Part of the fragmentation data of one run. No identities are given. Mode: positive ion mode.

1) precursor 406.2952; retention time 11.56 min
97.9985   7
126.0372   100
127.0378   6
128.0310   4
130.9981   4
133.0988   5
153.0211   6
161.0953   5
174.9878   9
179.1109   11
189.0036   6
199.0279   6
205.0484   5
209.0795   4

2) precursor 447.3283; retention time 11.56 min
105.0648   7
137.0566   6
137.0955   9
149.0961   10
164.0829   13
165.0901   100
166.0921   11
177.0872   7
203.1424   8
205.1214   12
216.1161   7
219.1399   8
231.1387   11
428.3675   8

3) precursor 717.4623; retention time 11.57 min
109.1027   35
175.0755   24
180.0862   30
195.0019   26
264.2680   94
304.8358   29
401.2659   100
414.3034   33
417.2555   71
418.2715   32
435.2724   98
528.5056   63
615.4016   71
715.5139   48

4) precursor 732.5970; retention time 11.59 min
184.0727   19
201.1657   15
215.1820   15
262.2533   18
280.2617   35
338.3014   16
339.2720   37
340.2723   18
357.2802   24
414.2999   100
415.3022   33
552.5010   58
553.5022   25
570.5117   23

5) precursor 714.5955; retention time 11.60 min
147.1149   11
175.1501   9
189.1630   15
201.1672   26
215.1823   22
229.1961   13
243.2149   8
264.2683   8
321.2624   28
322.2629   11
339.2672   45
357.2760   12
414.3004   100
415.3046   33

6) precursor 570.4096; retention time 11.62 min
182.0496   100
183.0527   8
194.0493   35
195.0535   6
196.0654   30
197.0685   4
250.1125   50
251.1155   5
284.2902   3
502.3206   24
503.3206   6
514.3203   21
515.3254   10
516.3268   3

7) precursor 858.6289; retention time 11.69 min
262.2543   30
280.2598   19
337.2801   5
339.2894   100
340.2933   28
360.2311   22
361.2346   6
404.3140   7
422.3269   30
423.3312   10
434.2649   8
680.5020   11
698.5151   27
699.5201   12

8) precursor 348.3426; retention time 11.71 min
109.0666   28
112.0736   56
121.1041   31
137.1313   28
152.1063   38
154.1260   32
166.1242   100

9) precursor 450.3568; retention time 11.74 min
107.0437   12
131.0476   13
170.0946   17
178.0840   6
182.0972   25
183.1114   7
184.1116   24
216.0935   10
228.1039   100
229.1052   11
242.1213   10
270.0912   5
404.3306   14
448.3939   5

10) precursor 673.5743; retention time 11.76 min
125.0003   6
142.9366   5
184.0739   100
186.0807   4
189.1644   5
213.1672   5
241.1915   5
247.1670   7
273.1823   5
306.2807   9
355.2655   35
356.2681   12
361.2730   7
671.4943   5

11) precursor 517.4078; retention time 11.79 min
136.1159   18
150.1316   15
218.1880   16
220.2019   16
221.1121   12
356.3259   46
357.3418   16
370.3461   100
371.3492   15

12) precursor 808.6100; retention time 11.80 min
184.0739   100
238.2537   19
239.2568   5
256.2639   13
313.2740   77
314.2807   9
336.2305   11
380.3154   12
381.3179   7
395.2958   7
398.3247   18
399.3256   6
630.4882   13
648.4995   25

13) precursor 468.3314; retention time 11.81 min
188.0681   6
202.0868   5
217.0732   4
218.0572   4
228.0672   13
246.0758   14
247.0802   5
339.1872   4
351.1863   4
450.2531   7
450.3009   100
451.2617   4
451.3085   23
452.3112   5

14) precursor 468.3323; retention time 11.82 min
95.0867   3
109.1003   3
188.0700   2
216.0641   3
228.0660   18
229.0691   4
230.0768   3
246.0763   25
247.0788   6
356.2260   2
422.2961   3
450.3006   100
451.3053   36
452.3108   7

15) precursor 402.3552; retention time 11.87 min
115.9624   11
122.0940   24
126.9652   8
133.9708   8
136.1113   15
148.9595   7
152.1025   10
176.1462   9
180.1040   100
181.1014   9
194.1172   12
314.2854   7
356.3307   62
357.3350   9

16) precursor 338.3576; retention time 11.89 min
93.0688   56
95.0853   75
97.0645   52
97.1007   66
100.0758   65
107.0850   98
109.1018   55
111.0812   36
114.0904   61
121.1014   93
125.0958   58
135.1174   100
149.1308   50
321.3153   40

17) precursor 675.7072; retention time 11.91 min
111.1138   8
135.1192   8
149.1290   11
163.1515   9
177.1630   12
184.0734   64
198.1828   9
247.2427   8
268.2617   7
303.3061   20
321.3166   25
322.3172   8
338.3413   100
339.3463   26

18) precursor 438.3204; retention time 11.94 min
149.0240   10
172.0752   13
186.0558   21
188.0722   12
198.0555   36
199.0601   9
200.0670   27
216.0657   53
217.0708   10
230.0863   9
254.1228   8
392.2950   10
420.2894   100
421.2948   43

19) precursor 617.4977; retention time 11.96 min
289.9449   18
317.2098   20
335.2213   100
336.2276   34
337.2323   32
339.2540   36
393.9695   30
395.9663   21
413.9704   24
476.0011   24
478.0017   23
540.0046   80
558.0130   35
615.4557   21

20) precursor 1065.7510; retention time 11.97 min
138.0526   11
144.0665   6
186.0775   24
204.0872   100
205.0884   10
264.2696   89
265.2731   13
282.2827   13
366.1450   7
502.4989   17
520.5090   66
521.5167   19
682.5545   9
1047.7019   7

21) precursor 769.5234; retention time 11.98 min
131.0825   3
142.0876   7
144.0711   3
184.0715   9
255.2125   4
307.2314   4
313.2765   7
338.2991   5
362.3048   100
363.3100   9
380.3116   3
491.2615   16
492.2638   3
519.2906   4

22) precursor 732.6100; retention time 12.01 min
135.1160   6
158.0813   6
201.1650   7
211.1494   6
215.1799   14
229.1595   6
243.1735   5
252.1590   5
304.1904   6
321.2582   12
339.2690   32
340.2733   9
414.3012   100
415.3048   34

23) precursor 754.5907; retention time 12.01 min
184.0736   100
323.2600   64
335.2111   25
342.2900   24
413.2833   24
436.2801   27
454.2849   35
617.4692   24
670.4239   23
679.5119   28
736.5429   28
751.5109   25
752.4870   37
752.5370   27

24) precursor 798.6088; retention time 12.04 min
135.1168   6
142.0874   6
184.0723   25
337.2713   8
339.2909   26
340.2959   5
362.3061   100
363.3077   32
364.3107   7
380.3218   5
460.2742   7
462.2980   4
538.5161   37
539.5266   13

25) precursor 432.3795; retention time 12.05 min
123.1191   3
137.0579   4
151.0758   22
152.0818   11
164.0831   29
165.0882   5
173.0984   5
177.0898   8
189.0913   16
190.0951   6
191.1071   100
192.1114   11
203.1141   3
205.1236   5

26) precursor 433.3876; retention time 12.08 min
95.0850   4
135.0800   6
151.0761   46
152.0829   16
163.1135   5
164.0835   20
165.0890   8
177.0917   8
189.0921   17
191.1067   100
192.1105   13
203.1064   6
205.1221   9
295.2991   4

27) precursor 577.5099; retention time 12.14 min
93.0687   16
107.0850   24
121.0990   44
123.1162   17
125.0951   24
135.1164   27
147.1166   28
149.1329   23
165.1295   30
177.1262   21
265.2512   49
277.2175   100
278.2198   25
295.2264   52

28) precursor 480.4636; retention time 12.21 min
82.0703   3
196.2065   28
208.2051   100
209.2088   14
226.2155   6
227.2163   5
272.2642   3

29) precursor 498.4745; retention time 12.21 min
196.2056   26
197.2084   3
208.1602   2
208.2059   100
209.2094   20
226.2185   13
227.2208   2

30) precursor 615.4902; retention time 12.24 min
107.0851   7
163.0384   10
164.0483   7
165.0534   8
189.0896   8
195.0997   70
196.1069   8
235.0942   8
257.1557   32
285.1475   8
335.2180   100
336.2276   11
557.3979   10
613.4478   7

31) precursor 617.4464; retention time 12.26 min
109.1037   17
195.0989   69
257.1549   77
289.9409   17
335.2183   84
336.2219   31
337.2398   19
339.2529   45
393.9740   21
475.9858   25
477.9940   37
540.0081   100
557.4013   36
558.0197   35

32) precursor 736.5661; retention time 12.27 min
184.0717   32
198.9800   15
201.1617   21
264.2696   41
265.2634   20
282.2791   100
283.2850   16
300.2871   31
338.2972   14
536.5090   28
554.5178   60
555.5206   20
572.5236   43
734.5424   16

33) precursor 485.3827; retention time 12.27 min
85.0296   25
95.0843   23
97.0327   23
228.2337   100
255.2311   45
256.2653   25
283.2617   73
284.2652   28
313.2731   24

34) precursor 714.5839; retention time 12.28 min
233.2264   4
245.2285   3
250.2535   11
262.2534   100
263.2559   20
272.2606   5
280.2635   11
504.4800   4
516.4764   13
517.4809   4
518.4930   4
534.4891   9
535.4908   3
696.5365   3

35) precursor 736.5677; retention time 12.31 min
282.2748   28
300.2889   28
318.0463   13
342.2793   100
346.0880   18
482.3131   17
554.5204   27
555.5151   22
556.4507   15
572.5171   13
705.3507   27
706.3683   20
718.5359   14
733.5368   17

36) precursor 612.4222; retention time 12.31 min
95.0828   4
182.0491   100
183.0526   9
184.0462   3
194.0501   15
196.0652   31
197.0678   3
250.1128   34
502.3188   3
544.3313   32
545.3337   11
556.3318   30
557.3359   14
558.3368   5

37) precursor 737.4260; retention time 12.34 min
286.0283   12
287.0324   3
288.0208   5
318.0534   16
320.0503   3
342.2798   100
343.2838   17
344.2897   4
346.0852   10
348.0839   2
705.3658   25
706.3702   13
707.3643   8
708.3732   4

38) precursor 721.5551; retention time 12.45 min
91.0510   79
93.0755   73
147.0815   87
165.0909   100
175.1414   74
185.0957   68
548.5302   69
705.5172   72
718.5328   85
719.4992   98

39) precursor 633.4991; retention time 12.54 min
105.0674   70
119.0850   58
123.1133   70
145.1022   74
147.1194   77
165.1305   64
182.0529   61
253.1496   100
307.2770   73
631.5026   70

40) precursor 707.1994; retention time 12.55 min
185.0792   31
223.0658   47
225.0605   40
285.0074   41
286.0059   38
299.0572   56
355.0702   100
357.0823   48
361.0275   32
371.0993   38
373.1132   39
534.5357   34
705.4409   70
705.5132   44

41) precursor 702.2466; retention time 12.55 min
184.0749   21
223.0632   53
225.0432   32
281.0496   15
285.0096   35
299.0645   60
300.0591   20
355.0710   100
356.0740   39
357.0691   16
359.0289   50
360.0324   21
371.1050   18
429.0929   22

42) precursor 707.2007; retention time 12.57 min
223.0649   64
224.0646   39
225.0414   41
225.0572   37
285.0051   35
299.0605   66
300.0610   46
301.0637   50
355.0682   68
356.0706   71
357.0675   100
358.0668   39
359.0273   40
361.0284   69

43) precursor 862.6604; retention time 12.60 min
252.2686   12
264.2687   100
265.2722   18
266.2800   2
282.2803   16
341.3070   5
490.4965   4
502.5002   12
503.5000   4
520.5094   44
521.5115   12
522.5184   3
844.6166   7
845.6032   3

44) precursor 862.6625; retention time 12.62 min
252.2690   9
264.2690   100
265.2732   17
266.2787   2
282.2795   15
283.2839   3
490.4965   2
502.5007   6
503.4987   4
520.5095   36
521.5134   14
522.5172   2
844.6180   5
845.6194   2

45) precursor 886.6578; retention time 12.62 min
323.2759   7
324.2811   2
341.2850   12
342.2862   3
357.2799   20
358.2848   7
492.3154   2
494.3279   100
495.3282   38
496.3290   8
850.6020   4
884.6051   57

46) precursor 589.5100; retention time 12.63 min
107.0831   73
109.1008   100
136.0861   40
165.0893   61
177.1267   56
191.1497   39
263.2408   49
277.2122   57
559.0095   51
587.4343   52

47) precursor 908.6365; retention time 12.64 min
141.0734   23
229.1911   28
258.9159   23
264.2661   75
283.2843   23
415.2861   33
516.3096   100
520.5070   26
533.3857   24
906.6131   28

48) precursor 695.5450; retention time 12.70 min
139.0723   41
190.9043   44
225.0797   36
262.2556   40
283.1726   34
319.2448   41
395.2650   68
401.2726   70
417.2574   43
522.5286   47
524.5020   58
552.5455   100
553.5473   52
693.5118   95

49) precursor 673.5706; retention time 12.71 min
145.1011   10
147.1158   6
163.1476   6
215.1820   7
227.1418   9
245.1536   19
309.2589   49
310.2589   15
319.2419   7
337.2519   34
338.2564   10
355.2635   100
356.2665   31
357.2789   6

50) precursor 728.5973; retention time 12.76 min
93.0703   8
247.2411   8
259.2399   8
260.2434   7
264.2688   32
272.2603   11
276.2687   100
277.2700   16
294.2803   12
368.3245   13
530.4981   19
532.5127   11
548.4990   11
667.4922   11

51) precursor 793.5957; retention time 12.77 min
184.0710   9
271.1367   5
349.2749   5
364.3247   5
381.3300   5
386.3141   6
397.3254   6
401.2672   100
402.2731   33
403.2885   5
627.4870   6
629.4810   7
791.5848   5

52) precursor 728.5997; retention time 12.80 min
96.0791   8
247.2432   5
259.2430   17
264.2693   6
272.2599   15
276.2689   100
277.2724   24
294.2799   7
338.3078   6
368.3166   14
530.4996   14
531.4968   6
532.5088   6
548.4979   11

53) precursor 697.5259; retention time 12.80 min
125.0198   6
135.1192   5
250.2549   9
262.2527   100
263.2601   15
264.2666   5
280.2643   21
319.2268   7
401.2676   97
402.2684   33
417.2511   5
518.4982   8
524.5114   6
695.5173   20

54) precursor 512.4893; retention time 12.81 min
97.0967   5
142.9366   4
149.1298   4
210.2214   33
211.2251   6
222.1842   5
222.2215   100
223.2094   6
223.2332   16
240.2341   15
256.2627   26
284.2636   4
476.4586   4
512.4866   6

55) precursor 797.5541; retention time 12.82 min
184.0734   48
364.3199   15
386.2979   29
415.2187   14
433.2315   53
434.2103   13
434.2428   12
519.2945   100
520.2954   20
538.5051   15
539.5202   16
629.4808   31
630.4659   23
794.5081   13

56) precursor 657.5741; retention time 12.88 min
135.1167   10
147.1157   9
161.1315   9
163.1480   7
175.1473   6
201.1624   7
215.1794   8
247.1681   8
249.1852   6
261.1851   12
265.2520   11
283.2622   9
357.2788   100
358.2826   26

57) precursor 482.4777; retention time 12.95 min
93.0617   4
147.1180   4
196.2067   17
208.2075   100
209.2096   10
224.9747   4
226.2169   13
236.2385   25
254.2548   5
257.2658   4
264.2710   10
282.2781   5

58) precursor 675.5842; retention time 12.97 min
147.1150   18
149.1250   12
215.1808   13
235.1718   11
243.2067   10
247.1673   19
275.1994   14
283.2638   13
285.2521   11
357.2313   11
357.2785   100
358.2855   42
373.2352   16
673.4960   21

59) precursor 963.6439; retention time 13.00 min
181.0725   25
325.0281   27
599.4667   25
683.3566   100
684.3555   35
685.3599   29
698.5281   27
801.5571   26
802.4497   27

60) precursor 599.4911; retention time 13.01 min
85.0277   29
147.1188   30
312.3123   28
319.2208   100
320.2294   64
321.2307   34
332.1055   30

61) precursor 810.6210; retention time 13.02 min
136.0363   5
184.0718   43
215.1783   6
229.1957   9
236.0921   8
257.1904   5
295.2472   6
321.2431   9
321.2583   9
339.2691   32
340.2721   6
492.3120   100
493.3148   34
494.3212   5

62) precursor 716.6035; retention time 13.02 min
252.2677   17
264.2684   100
265.2716   31
272.2579   5
282.2776   13
305.1739   14
306.1674   6
414.2882   9
435.2868   6
506.4875   6
518.4965   14
536.4906   11
698.5500   6
713.4995   9

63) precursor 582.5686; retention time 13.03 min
107.0828   3
211.2076   3
241.2449   3
252.2692   11
253.2675   4
264.2689   100
265.2745   15
282.2814   13
284.3033   4
546.5258   4
558.0203   12
564.5392   7

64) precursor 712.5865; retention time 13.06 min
109.1025   8
135.1165   12
187.1500   8
213.1618   9
215.1800   16
229.1587   11
243.2094   10
305.1759   10
321.2671   15
339.2687   43
340.2729   17
414.3003   100
415.3074   43
431.2462   14

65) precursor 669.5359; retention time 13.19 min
95.0476   46
145.0945   44
267.1656   59
271.1650   49
284.8134   50
303.1353   60
307.2259   46
321.2267   44
403.2730   53
494.4992   65
609.4617   62
610.4918   100
622.0226   71
667.4837   58

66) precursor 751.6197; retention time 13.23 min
135.1159   9
182.0526   17
195.0621   11
195.1316   6
221.0810   9
229.1972   6
263.2053   7
264.1318   9
345.1701   23
347.1823   9
357.2307   8
357.2778   100
358.2825   21
359.2932   9

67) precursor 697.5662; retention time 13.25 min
135.1158   16
162.1363   13
201.1669   22
215.1839   23
252.1633   12
323.2558   53
339.2619   23
340.2697   20
401.2665   100
402.2704   17
414.2992   61
415.3087   37
695.5132   23
695.5641   18

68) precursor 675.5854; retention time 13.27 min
149.1323   6
195.1390   6
215.1796   7
247.1689   8
247.2418   6
261.1857   7
265.2534   9
275.2000   6
283.2641   6
311.2747   7
321.2576   6
339.2683   12
357.2794   100
358.2823   26

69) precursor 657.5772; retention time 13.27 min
135.1140   10
149.1310   8
161.1325   12
201.1665   15
203.1799   14
215.1785   13
217.1938   11
247.1681   18
265.2545   11
323.2518   11
357.2798   53
358.2849   18
359.2566   100
375.2473   8

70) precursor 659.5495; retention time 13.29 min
149.1323   6
163.1440   5
195.1360   5
201.1549   4
221.1507   5
247.1687   4
261.1867   4
323.2570   12
357.2780   27
358.2838   9
359.2539   100
360.2571   17
361.2621   5
599.4870   5

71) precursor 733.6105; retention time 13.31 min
163.1487   11
189.1652   9
195.1390   12
203.1797   10
215.1791   9
221.1546   11
223.1649   8
249.1800   9
275.2042   9
339.2712   9
357.2785   100
358.2823   24
359.2941   36
360.2986   16

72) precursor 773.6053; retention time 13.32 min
115.0782   20
184.0720   20
190.9077   17
354.9920   18
358.2802   25
359.2733   19
359.2996   27
415.2807   100
416.2870   51
433.2835   27
493.3254   21
504.3109   18
606.4022   24
771.5247   46

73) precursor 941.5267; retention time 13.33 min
234.1836   4
380.2036   3
415.2922   5
582.4506   5
607.4248   3
772.5756   4
773.5687   100
774.5728   49
775.4961   4
775.5738   17
776.6072   6
895.4807   10
896.4734   4

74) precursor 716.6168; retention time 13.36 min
135.1150   7
149.1298   9
159.1165   9
189.1655   7
213.1615   8
323.2732   44
324.2805   9
341.2826   42
342.2888   12
357.2752   13
359.2856   8
416.3139   100
417.3195   31
548.4629   7

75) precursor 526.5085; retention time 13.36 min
224.2375   20
225.2414   3
236.2370   100
237.2395   21
238.2470   2
254.2479   14
255.2482   5

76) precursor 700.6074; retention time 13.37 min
119.0858   3
252.2666   9
264.2683   100
265.2715   20
282.2791   13
401.2650   5
402.2702   3
502.5052   4
504.5109   3
520.5096   8
521.5060   4
697.5430   3

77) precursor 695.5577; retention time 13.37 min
173.1313   6
190.9039   17
258.2421   7
264.2671   6
317.2371   6
319.2126   6
321.2390   100
322.2446   21
401.2106   6
401.2623   34
419.2922   7
693.4936   13

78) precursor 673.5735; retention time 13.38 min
141.1273   15
147.1170   17
175.1433   12
193.1204   14
215.1791   18
245.2255   16
253.2517   15
263.2337   16
281.2589   12
299.2587   76
300.2650   25
339.2699   22
357.2763   100
358.2826   36

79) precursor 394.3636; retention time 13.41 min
94.0494   17
134.0974   100
149.0211   22
322.2557   41
323.2539   31
324.2681   18
355.2488   16
379.3157   25

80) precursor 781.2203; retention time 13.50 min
223.0630   26
225.0561   28
287.0080   36
299.0640   41
300.0607   33
301.0583   61
355.0723   48
356.0720   43
357.0674   100
358.0679   36
359.0275   51
361.0251   29
362.0254   22
431.0856   22

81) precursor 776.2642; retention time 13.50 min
167.0555   16
223.0644   39
225.0438   16
285.0121   30
299.0624   68
300.0639   13
355.0702   100
356.0720   35
357.0691   22
359.0292   54
360.0250   16
371.1029   24
373.0848   15
429.0897   24

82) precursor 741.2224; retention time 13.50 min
149.0439   17
167.0553   44
225.0425   21
239.0949   32
281.0511   18
299.0610   100
300.0625   24
301.0547   11
341.0180   9
344.9756   11
355.0709   15
359.0288   61
360.0337   11
415.0367   24

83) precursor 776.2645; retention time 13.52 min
167.0557   16
223.0647   36
225.0439   21
285.0095   32
299.0618   76
300.0621   17
355.0701   100
356.0726   30
357.0676   17
359.0290   50
360.0333   16
371.1023   22
373.0845   13
429.0879   20

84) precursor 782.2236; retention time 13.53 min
167.0564   39
223.0611   32
225.0519   30
287.0037   29
299.0655   48
301.0637   53
355.0679   60
356.0703   75
357.0649   100
358.0705   65
359.0234   43
360.0341   54
361.0243   51
431.0826   31

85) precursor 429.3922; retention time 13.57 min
149.0979   21
151.0780   7
159.1181   9
163.1115   20
165.0904   100
166.0927   8
175.1108   10
177.0908   37
187.1106   7
191.1061   18
205.1219   16
219.1385   13
233.1547   6
303.2321   6

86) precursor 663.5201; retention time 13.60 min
135.1093   35
151.1093   35
334.2373   43
382.2319   34
421.2638   100
495.2759   33
576.4749   73
577.4647   81
645.4620   64
661.4831   32

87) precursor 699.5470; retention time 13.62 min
115.0224   3
301.2585   3
315.2333   12
316.2309   3
319.2320   4
375.2020   2
401.2636   6
417.1805   4
417.2619   100
418.2644   26
419.2649   4
597.5012   2
696.5186   3
697.5021   14

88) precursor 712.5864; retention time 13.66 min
161.1316   9
165.0939   9
187.1537   10
215.1794   9
229.1641   16
243.1981   9
321.2523   16
339.2697   16
340.2715   18
414.2997   100
415.3057   23
433.2490   11
454.2954   9
710.4974   12

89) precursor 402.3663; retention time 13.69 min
108.0561   8
110.0716   4
121.0636   9
136.0503   35
137.0583   100
138.0671   39
149.0552   4
149.0965   6
150.0654   15
151.0711   6
163.0742   11
177.0910   90
178.0945   12
191.1064   6

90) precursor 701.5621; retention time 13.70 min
323.2591   7
324.2653   3
341.2477   3
401.2216   5
401.2670   100
402.2722   26
417.2612   7
418.2666   4
522.5154   3
641.5029   13
642.5267   3
698.4791   3
698.5104   4
699.5162   13

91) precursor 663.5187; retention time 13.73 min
334.2344   23
341.2054   10
403.2558   14
421.2675   100
422.2700   21
530.4481   7
558.4329   8
558.4656   10
576.4584   86
577.4604   26
601.4910   9
624.4656   8
645.4871   25
646.4818   12

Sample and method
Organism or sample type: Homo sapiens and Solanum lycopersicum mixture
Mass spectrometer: maXis
This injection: extract: 70/30 methanol/water, SPE Oasis HLB; serum percent: 0; material: mixture of human serum (NIST SRM 1950), human fecal extracts and tomato seedling extract
Project: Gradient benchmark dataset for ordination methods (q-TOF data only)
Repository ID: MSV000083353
